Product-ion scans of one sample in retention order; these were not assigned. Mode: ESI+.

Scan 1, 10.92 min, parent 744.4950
strong (>30%): 744.4976
medium (5-30%): 87.0429 157.1200 200.1209 725.5018 725.8599 726.1725 726.4915 740.8735 742.5145 742.8542
weak (<5%): 81.0310 99.0798 101.0978 175.1314 186.1271 229.1453 230.1396 314.2093

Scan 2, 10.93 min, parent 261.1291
strong (>30%): 261.1317
medium (5-30%): 90.9758
weak (<5%): 125.1389 147.9761 164.9105 192.8987

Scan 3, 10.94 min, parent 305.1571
strong (>30%): 305.1559
medium (5-30%): 212.2402 260.8954
weak (<5%): 104.0076 130.0665 238.1468 238.9156 303.1337

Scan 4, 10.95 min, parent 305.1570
strong (>30%): 305.1550
medium (5-30%): 303.1422
weak (<5%): 91.0542 113.0609 185.0788 216.9031 238.0054 238.9476 260.1305 267.2029 282.9820 303.1063 303.1819

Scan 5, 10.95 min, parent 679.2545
strong (>30%): 337.1023 365.1356 677.4111
medium (5-30%): 338.1063 366.1461 631.3989 663.4520 675.9477 677.3438
weak (<5%): 101.0727 243.0956 248.1609 304.2550 365.0844 366.7216 367.1471 383.1404 413.2175 495.2674 551.3289 585.5395 632.3816 664.4515 675.3826 675.4563 676.4485 677.5342 677.5863

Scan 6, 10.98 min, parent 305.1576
strong (>30%): 305.1575
weak (<5%): 113.0582 158.9604 169.0093 213.2405 238.0462 245.0485 303.1104

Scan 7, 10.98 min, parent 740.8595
strong (>30%): 81.0302 87.0432 117.0913 118.0955 145.0835 200.1191 203.1271 204.1279 226.9539 229.1494 258.1613 286.8609 287.1848 371.2327 373.2457 545.3723 707.4660 730.1981 737.4881 738.4476 738.5002 738.5515 738.7618

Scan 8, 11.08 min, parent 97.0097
strong (>30%): 97.0122
medium (5-30%): 88.0038 94.9631

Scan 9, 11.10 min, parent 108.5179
strong (>30%): 87.0048 95.0106 96.0082
medium (5-30%): 82.0141 86.0064 90.9486 97.0124 99.9482 104.0175 104.0379 105.0147
weak (<5%): 90.9053

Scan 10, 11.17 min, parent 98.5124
strong (>30%): 87.0037 96.0098
medium (5-30%): 78.9988 80.9716 88.0031 90.9472 97.0105
weak (<5%): 74.9485 82.9977 87.0736 88.9513 95.0109 95.9819

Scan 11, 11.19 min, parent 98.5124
strong (>30%): 87.0045 96.0088
medium (5-30%): 86.0080 88.0065 90.9466 97.0081
weak (<5%): 76.9997 86.9778 87.0629 89.9372 95.0073

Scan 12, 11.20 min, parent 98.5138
strong (>30%): 87.0048 96.0091
medium (5-30%): 78.0006 90.9485 97.0111
weak (<5%): 74.9538 88.0033 88.0972 93.1224 95.0112

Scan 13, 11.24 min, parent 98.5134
strong (>30%): 87.0042 96.0089
medium (5-30%): 77.0025 88.0026 90.9502 97.0111
weak (<5%): 74.9551 77.9992 80.9729 84.9452 86.0088 87.9865 91.9426

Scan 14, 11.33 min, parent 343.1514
strong (>30%): 163.0750
medium (5-30%): 105.0319 149.0649 164.0799 296.8765 334.3697
weak (<5%): 106.0398 126.9263 208.0504 220.9169 238.9225 250.9246 258.8357 265.8945 268.8995 271.1638 279.8582 283.0210 296.3583 299.9031 300.8925 311.3755 320.9016 321.3500 327.8711 334.8123 336.8573 336.8860

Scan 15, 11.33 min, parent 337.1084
strong (>30%): 330.8493 337.1055
medium (5-30%): 98.9864 242.8661 312.8340
weak (<5%): 105.0244 162.1016 170.9137 177.1646 232.8661 250.8823 274.8759 278.8580 290.8786 292.8949 293.8206 294.8445 296.8635 303.8685 311.8326 312.8644 313.0377 314.8822 315.7670 317.8587 332.8153 333.8579 335.3762

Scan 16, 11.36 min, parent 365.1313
strong (>30%): 118.9194 149.0234 154.9425 175.9828 218.9349 228.9235 233.8804 245.8481 273.8693 277.8555 282.8711 285.0663 285.8918 288.8911 295.3517 296.8650 303.8082 307.8601 318.8907 321.3419 324.8562 326.3544 338.3623 340.8358 344.1624 348.3473 360.8638 362.8247

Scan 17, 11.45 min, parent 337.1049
strong (>30%): 337.1050
medium (5-30%): 330.8454
weak (<5%): 98.9848 113.9673 116.9933 161.9079 168.0325 172.9527 242.8399 248.8987 252.9678 262.8307 264.8478 268.8795 269.8960 271.8466 278.8534 299.8780 306.8629 308.9202 310.8471 311.8931 312.9370 313.8885 314.8796 316.8593 323.8808 334.0847

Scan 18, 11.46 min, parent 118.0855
strong (>30%): 118.0865
medium (5-30%): 116.9688 117.0104 117.9369 117.9596 118.0575

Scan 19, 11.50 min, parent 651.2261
strong (>30%): 337.1056
medium (5-30%): 108.0639 149.0577 338.0821 338.1159 339.1178 345.8871 365.1425 409.8072 410.8146 422.7219 428.8888 438.8431 460.2000 467.6783 488.4525 501.3107 515.2139 552.6912 558.7010 562.6982 568.6271 586.6855 616.6964 616.9204 618.5426 620.7158 628.3383

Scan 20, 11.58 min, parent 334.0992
strong (>30%): 149.0591
medium (5-30%): 105.0346 150.0648 268.8937 330.8422
weak (<5%): 89.0557 93.0572 151.0667 248.8314 250.8663 282.8829 291.8493 305.0850 319.8746

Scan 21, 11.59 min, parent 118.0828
strong (>30%): 76.9293

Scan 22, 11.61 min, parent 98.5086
strong (>30%): 87.0015 96.0098
medium (5-30%): 77.9981 87.1080 90.9507 95.0127

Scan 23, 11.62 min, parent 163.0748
strong (>30%): 105.0328 163.0774
medium (5-30%): 139.9836
weak (<5%): 160.9911

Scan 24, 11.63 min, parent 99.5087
strong (>30%): 87.0043 96.0098
medium (5-30%): 80.9735 90.9456 97.0113

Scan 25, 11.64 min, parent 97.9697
strong (>30%): 80.9730 87.0003 88.9497 96.0083

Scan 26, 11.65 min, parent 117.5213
strong (>30%): 75.9455 90.9439 102.9481 113.9646 115.0303

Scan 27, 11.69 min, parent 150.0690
strong (>30%): 105.0326
medium (5-30%): 84.9605 95.0504 105.9634 106.0397 122.0039 123.0818 126.9720 127.0127 141.9505

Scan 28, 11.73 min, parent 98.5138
strong (>30%): 87.0039 96.0081
medium (5-30%): 79.0012 80.9727

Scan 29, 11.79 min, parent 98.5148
strong (>30%): 87.0055 96.0106
medium (5-30%): 80.9923 87.0465 90.9473 96.0318 97.0078
weak (<5%): 80.9757 81.9366

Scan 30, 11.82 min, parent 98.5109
strong (>30%): 87.0032 96.0097
medium (5-30%): 88.0072 96.8937

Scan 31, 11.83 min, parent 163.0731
strong (>30%): 105.0331 163.0755
medium (5-30%): 114.0250 117.9581 119.0019 129.9711 131.0587
weak (<5%): 117.9796 144.9772

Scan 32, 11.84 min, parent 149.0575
strong (>30%): 149.0601
medium (5-30%): 105.0334
weak (<5%): 106.0360 125.0053 130.0030 146.0332

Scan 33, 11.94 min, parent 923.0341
strong (>30%): 565.9625 677.9744 789.9906
medium (5-30%): 175.9854 229.9220 245.9354 246.9292 247.9334 250.9178 299.9273 319.9309 321.9315 339.9367 341.9342 370.9843 433.9429 451.9531 453.9528 454.9387 545.9731 566.9570 657.9664 675.9805 678.9767 789.8756 790.9844 808.0023
weak (<5%): 185.9494

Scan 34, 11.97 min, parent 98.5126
strong (>30%): 87.0046 96.0095
medium (5-30%): 82.9963 86.0082 95.0085 97.0108
weak (<5%): 74.9525

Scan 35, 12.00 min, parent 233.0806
strong (>30%): 105.0337 142.1254 149.0637 188.9257 193.9300 197.0074 204.9305 207.0555 208.9778 209.0662 210.9333 211.9387 214.9458 215.0171 229.9481
medium (5-30%): 180.9066 214.9850

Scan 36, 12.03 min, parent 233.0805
strong (>30%): 233.0768
medium (5-30%): 96.0551 105.0339 116.9632 137.9629 149.0602 150.9777 170.9133 179.0046 183.9409 188.9261 188.9676 193.9317 196.9291 209.9484 210.2365 210.9323 211.0755 211.9383 215.0272 218.0765 227.9592 229.0018

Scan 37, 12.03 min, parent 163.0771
strong (>30%): 105.0324 163.0746
medium (5-30%): 132.9701 139.9887 143.0669 143.9694

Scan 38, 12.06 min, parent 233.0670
strong (>30%): 105.0274 113.9616 150.9770 168.9211 170.9176 200.0459 200.9295 204.9776 206.9348 208.9496 209.0667 210.9311 212.9604 215.0250 218.0716 226.8860
medium (5-30%): 108.9687 209.0371 211.9365 219.0247

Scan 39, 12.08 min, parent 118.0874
strong (>30%): 118.0871
medium (5-30%): 85.9392 92.0514

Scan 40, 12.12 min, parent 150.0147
strong (>30%): 105.0330 106.0355
medium (5-30%): 77.0316 81.0672 89.0621 108.9378 110.0073 126.9702 133.0092 140.9527

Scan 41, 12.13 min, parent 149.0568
strong (>30%): 149.0601
medium (5-30%): 105.0331
weak (<5%): 118.0088 125.0119 139.9857 146.9939

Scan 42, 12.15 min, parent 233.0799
strong (>30%): 233.0767
medium (5-30%): 105.0386 142.1362 155.9750 168.9257 180.0155 186.9346 193.9308 201.0360 209.0681 209.9413 211.0280 211.9377 230.9331
weak (<5%): 160.9839 228.9575

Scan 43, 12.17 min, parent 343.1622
strong (>30%): 163.0767
medium (5-30%): 105.0330 149.0583 164.0773 195.8728 251.8968 299.6902 313.2071 317.8448 326.0101
weak (<5%): 151.0110 163.0525 185.0364 188.9244 202.9101 286.8694 295.1822 300.8833 305.8499 306.8344 307.9001 318.1833 325.3081 329.0339 330.8413

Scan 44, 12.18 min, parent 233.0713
strong (>30%): 105.0334 116.9638 144.0055 151.9888 160.9822 180.9155 190.9618 192.8839 193.9284 206.9376 209.0702 215.0171 219.9251
medium (5-30%): 176.9400 181.0399 209.0068 211.0512 211.9390

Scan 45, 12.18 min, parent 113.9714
strong (>30%): 90.9476 108.9597
medium (5-30%): 90.0019 100.9440 102.9468

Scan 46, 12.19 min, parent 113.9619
strong (>30%): 90.9464 113.9633
medium (5-30%): 91.0443 100.9455 108.9565
weak (<5%): 101.9392

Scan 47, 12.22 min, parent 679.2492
strong (>30%): 337.1075 365.1376
medium (5-30%): 338.1050 338.8899 362.9264 366.1394 478.4651 502.9256 531.7430 573.6942 596.9941 607.4319 633.7236 666.3315
weak (<5%): 337.0643 354.8356 365.0268 398.9208 443.7235 474.7519 580.8943 595.8960 595.9680 599.9268 610.8123 633.7779 636.6990 649.6970

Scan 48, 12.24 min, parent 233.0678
strong (>30%): 77.0394 105.0323 116.9631 123.1176 126.0157 144.0872 148.9864 154.9433 188.9252 193.9281 194.0321 200.0695 206.9307 209.0679 210.9324 211.9381 215.0240 229.9218 229.9481

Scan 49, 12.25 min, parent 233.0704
strong (>30%): 105.0315 105.0480 163.0121 200.9351 209.0610 211.9435
medium (5-30%): 93.0553 107.0391 108.9578 170.9151 179.8799 186.9189 193.9411 197.0147 206.9425 211.9145 215.0245 224.0546

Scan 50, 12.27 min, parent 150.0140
strong (>30%): 105.0338 126.9702
medium (5-30%): 89.0595 90.9050 106.0386 107.0434 122.0212 128.9524 138.0441 140.9538 144.9851

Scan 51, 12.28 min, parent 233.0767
strong (>30%): 233.0794
medium (5-30%): 105.0330 131.9674 160.9922 179.0005 190.0164 208.9595 209.0649 210.9498 214.9586 215.0227 219.0716

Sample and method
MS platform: maXis
Preparation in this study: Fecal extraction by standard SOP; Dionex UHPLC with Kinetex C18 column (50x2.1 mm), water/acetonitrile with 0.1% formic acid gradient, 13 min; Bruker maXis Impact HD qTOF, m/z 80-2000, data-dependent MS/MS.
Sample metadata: run type: pooled QC
Dataset: Danone fermentation study
Tags: fecal, fermentation, fermented foods
Accession: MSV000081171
